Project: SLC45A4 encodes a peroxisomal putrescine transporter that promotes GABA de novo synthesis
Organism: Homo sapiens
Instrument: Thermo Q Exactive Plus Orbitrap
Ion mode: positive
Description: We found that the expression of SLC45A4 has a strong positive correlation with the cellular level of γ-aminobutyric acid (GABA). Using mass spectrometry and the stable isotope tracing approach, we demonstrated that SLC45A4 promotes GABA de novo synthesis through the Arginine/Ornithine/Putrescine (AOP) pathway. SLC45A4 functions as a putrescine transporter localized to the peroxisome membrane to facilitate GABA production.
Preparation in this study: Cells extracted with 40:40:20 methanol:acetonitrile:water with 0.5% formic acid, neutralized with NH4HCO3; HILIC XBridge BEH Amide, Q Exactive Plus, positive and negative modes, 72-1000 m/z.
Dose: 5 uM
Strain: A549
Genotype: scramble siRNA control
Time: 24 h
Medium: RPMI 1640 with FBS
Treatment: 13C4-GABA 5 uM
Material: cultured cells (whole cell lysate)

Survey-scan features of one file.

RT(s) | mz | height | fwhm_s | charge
366 | 232.090 | 9.7e5 | 4 | -
369 | 160.901 | 6.1e5 | 20 | -
370 | 277.083 | 5.9e5 | 10 | -
370 | 353.078 | 3.3e5 | 11 | -
370 | 166.667 | 2.9e6 | 7 | -
370 | 218.943 | 1.5e6 | 9 | -
370 | 399.177 | 1.5e6 | 15 | -
370 | 114.128 | 6.6e5 | 11 | -
370 | 120.966 | 5.7e5 | 14 | -
371 | 79.990 | 4.6e5 | 10 | -
371 | 122.071 | 4.1e5 | 10 | -
371 | 350.895 | 3.3e5 | 14 | -
371 | 318.878 | 5.5e5 | 5 | -
371 | 381.109 | 4.9e5 | 10 | -
371 | 376.787 | 3.2e5 | 10 | -
371 | 314.787 | 3.1e5 | 10 | -
371 | 265.111 | 5.0e6 | 10 | 1
371 | 122.925 | 2.0e6 | 7 | -
371 | 100.112 | 1.1e6 | 18 | -
371 | 220.901 | 8.9e5 | 6 | 1
371 | 174.149 | 8.0e5 | 7 | 1
371 | 316.919 | 5.9e5 | 6 | 1
371 | 490.882 | 4.7e5 | 7 | -
371 | 140.936 | 4.5e5 | 7 | -
371 | 400.180 | 3.1e5 | 14 | -
371 | 374.808 | 3.1e5 | 6 | -
372 | 136.940 | 6.9e7 | 7 | 1
372 | 234.917 | 2.6e7 | 6 | 1
372 | 176.875 | 1.3e7 | 8 | -
372 | 94.930 | 8.9e6 | 10 | -
372 | 332.893 | 6.3e6 | 5 | 1
372 | 294.929 | 3.0e6 | 11 | 1
372 | 178.873 | 2.9e6 | 8 | 1
372 | 96.928 | 1.4e6 | 10 | -
372 | 290.883 | 1.4e6 | 6 | 1
372 | 392.905 | 1.3e6 | 8 | 1
372 | 196.952 | 1.2e6 | 19 | 1
372 | 270.046 | 1.0e6 | 6 | -
372 | 376.928 | 7.9e5 | 8 | -
372 | 330.067 | 7.3e5 | 5 | -
372 | 430.870 | 7.2e5 | 4 | 1
372 | 372.828 | 7.0e5 | 5 | 1
372 | 167.169 | 6.0e5 | 7 | -
372 | 334.873 | 5.8e5 | 5 | 1
372 | 138.919 | 5.7e5 | 10 | -
372 | 238.913 | 4.1e5 | 6 | -
372 | 280.949 | 3.9e5 | 13 | -
372 | 278.951 | 1.4e6 | 13 | -
372 | 274.852 | 4.8e5 | 7 | -
372 | 276.831 | 4.1e5 | 11 | -
372 | 124.923 | 3.2e5 | 7 | -
373 | 231.099 | 6.8e5 | 13 | -
373 | 232.841 | 4.3e5 | 11 | -
373 | 315.083 | 3.6e5 | 13 | 1
373 | 187.191 | 3.3e5 | 35 | -
373 | 289.140 | 3.2e5 | 12 | -
373 | 189.052 | 1.0e6 | 14 | -
373 | 233.078 | 6.5e5 | 14 | 1
373 | 115.117 | 5.8e5 | 8 | -
374 | 203.223 | 1.3e6 | 34 | -
375 | 202.087 | 3.3e5 | 4 | -
376 | 203.093 | 5.8e6 | 4 | 1
376 | 146.165 | 4.4e6 | 35 | 1
376 | 237.978 | 1.1e6 | 20 | -
378 | 165.138 | 2.0e7 | 7 | 1
378 | 164.132 | 1.1e6 | 7 | -
378 | 136.103 | 5.7e5 | 12 | -
386 | 195.122 | 4.3e5 | 13 | -
388 | 151.096 | 3.7e5 | 13 | 1
388 | 121.073 | 3.7e5 | 5 | -
388 | 193.143 | 3.1e5 | 14 | 1
389 | 118.086 | 3.1e5 | 15 | -
389 | 120.070 | 1.7e7 | 5 | 1
390 | 278.955 | 4.9e5 | 3 | 1
391 | 78.956 | 3.7e5 | 4 | -
391 | 222.004 | 2.8e6 | 5 | 1
391 | 144.927 | 1.5e6 | 3 | -
391 | 206.027 | 8.1e5 | 6 | -
391 | 180.978 | 1.6e6 | 6 | -
391 | 120.966 | 1.6e6 | 4 | -
391 | 215.125 | 6.9e5 | 4 | 1
391 | 302.973 | 4.4e5 | 3 | -
391 | 296.917 | 4.1e5 | 3 | -
391 | 89.108 | 3.2e5 | 6 | -
392 | 168.946 | 1.1e6 | 3 | -
392 | 234.917 | 1.1e6 | 3 | -
392 | 168.154 | 6.2e5 | 1 | -
392 | 196.619 | 6.0e5 | 1 | -
392 | 217.104 | 5.8e5 | 4 | -
392 | 318.899 | 4.1e5 | 2 | -
392 | 280.953 | 3.3e5 | 4 | -
392 | 273.167 | 3.1e5 | 5 | -
392 | 262.981 | 3.7e6 | 7 | -
392 | 202.969 | 3.0e6 | 4 | 1
392 | 247.003 | 1.8e6 | 8 | -
392 | 173.078 | 9.8e5 | 4 | 1
392 | 142.051 | 9.2e5 | 3 | -
392 | 316.920 | 8.3e5 | 3 | -
392 | 261.109 | 7.3e5 | 4 | 1
392 | 242.961 | 6.1e5 | 3 | -
392 | 308.933 | 5.1e5 | 3 | -
392 | 365.135 | 4.2e5 | 5 | -
392 | 167.168 | 4.1e5 | 3 | -
392 | 115.117 | 4.0e5 | 3 | -
392 | 274.909 | 3.6e5 | 3 | -
392 | 272.956 | 3.6e5 | 3 | -
392 | 337.104 | 3.1e5 | 4 | -
392 | 299.109 | 3.3e5 | 3 | -
393 | 284.971 | 3.4e6 | 5 | 1
393 | 294.938 | 6.9e5 | 4 | -
393 | 164.033 | 6.7e5 | 2 | -
393 | 520.944 | 3.0e5 | 3 | -
393 | 542.926 | 3.7e5 | 3 | -
393 | 366.974 | 1.5e6 | 6 | 1
393 | 448.977 | 7.9e5 | 6 | -
394 | 493.012 | 5.1e5 | 18 | -
394 | 603.930 | 4.7e5 | 3 | -
394 | 530.980 | 4.2e5 | 6 | -
394 | 442.949 | 3.8e5 | 13 | -
394 | 715.455 | 4.2e5 | 9 | -
394 | 695.964 | 3.2e5 | 9 | -
395 | 849.938 | 4.5e5 | 2 | 2
395 | 592.451 | 4.1e5 | 3 | -
395 | 621.472 | 8.2e5 | 10 | -
395 | 674.454 | 4.5e5 | 11 | -
395 | 770.959 | 3.7e5 | 9 | -
396 | 456.965 | 6.2e6 | 14 | 1
396 | 568.490 | 2.2e6 | 7 | -
396 | 650.493 | 1.4e6 | 7 | 2
396 | 621.974 | 1.2e6 | 12 | -
396 | 105.042 | 1.0e6 | 5 | -
396 | 508.990 | 1.0e6 | 17 | 1
396 | 560.981 | 8.9e5 | 9 | -
396 | 919.960 | 5.1e5 | 8 | -
396 | 960.961 | 4.5e5 | 8 | 2
396 | 531.960 | 3.8e5 | 11 | -
396 | 797.458 | 3.6e5 | 11 | -
396 | 884.519 | 3.5e5 | 6 | -
396 | 895.998 | 8.1e5 | 5 | 1
396 | 390.993 | 7.5e5 | 14 | -
396 | 527.991 | 6.3e5 | 8 | -
396 | 688.958 | 4.4e5 | 10 | -
396 | 105.027 | 3.7e5 | 4 | -
396 | 845.022 | 3.1e5 | 8 | -
396 | 597.009 | 2.9e7 | 9 | -
396 | 608.990 | 4.9e6 | 8 | -
396 | 866.978 | 3.1e6 | 9 | -
396 | 435.008 | 2.0e6 | 10 | -
396 | 517.011 | 1.4e6 | 9 | 1
396 | 691.494 | 1.1e6 | 7 | -
396 | 255.985 | 9.7e5 | 11 | -
396 | 519.980 | 7.8e5 | 7 | -
396 | 720.515 | 7.4e5 | 5 | -
396 | 568.993 | 6.6e5 | 8 | -
396 | 419.991 | 5.4e5 | 8 | -
396 | 978.001 | 5.1e5 | 5 | -
396 | 843.518 | 4.8e5 | 4 | -
396 | 672.995 | 3.7e5 | 13 | -
396 | 972.941 | 3.5e5 | 10 | -
396 | 736.967 | 3.1e5 | 8 | -
397 | 690.992 | 3.0e6 | 8 | -
397 | 826.478 | 5.0e5 | 8 | -
397 | 337.988 | 4.7e5 | 10 | -
397 | 908.481 | 3.7e5 | 7 | -
397 | 501.994 | 4.0e5 | 9 | 1
397 | 911.004 | 3.8e5 | 5 | -
397 | 754.998 | 3.1e5 | 10 | -
397 | 515.006 | 4.8e7 | 9 | 1
397 | 679.012 | 1.8e7 | 8 | -
397 | 761.014 | 9.3e6 | 8 | 1
397 | 567.988 | 7.0e6 | 8 | -
397 | 843.017 | 5.4e6 | 7 | 1
397 | 649.991 | 3.9e6 | 8 | -
397 | 925.020 | 2.9e6 | 6 | -
397 | 638.011 | 1.8e6 | 5 | 1
397 | 485.986 | 1.7e6 | 9 | -
397 | 772.995 | 1.7e6 | 7 | 1
397 | 609.491 | 1.7e6 | 7 | 1
397 | 664.996 | 1.6e6 | 9 | 1
397 | 825.977 | 1.2e6 | 7 | -
397 | 802.015 | 1.1e6 | 5 | 1
397 | 854.998 | 1.0e6 | 6 | -
397 | 601.982 | 6.7e5 | 6 | -
397 | 679.513 | 6.6e5 | 5 | -
397 | 937.001 | 6.4e5 | 4 | -
397 | 642.983 | 6.2e5 | 7 | -
397 | 884.018 | 6.2e5 | 4 | -
397 | 867.480 | 5.6e5 | 6 | 2
397 | 989.983 | 5.1e5 | 5 | -
397 | 360.946 | 5.0e5 | 15 | -
397 | 765.986 | 4.4e5 | 5 | -
397 | 713.004 | 4.3e5 | 6 | -
397 | 732.996 | 3.0e5 | 7 | -
397 | 104.992 | 3.0e8 | 14 | 1
397 | 268.998 | 2.9e8 | 12 | 1
397 | 186.995 | 2.8e8 | 13 | 1
397 | 351.000 | 1.2e8 | 11 | 1
397 | 433.003 | 8.1e7 | 10 | 1
397 | 105.996 | 7.0e6 | 14 | -
397 | 336.985 | 5.6e6 | 10 | -
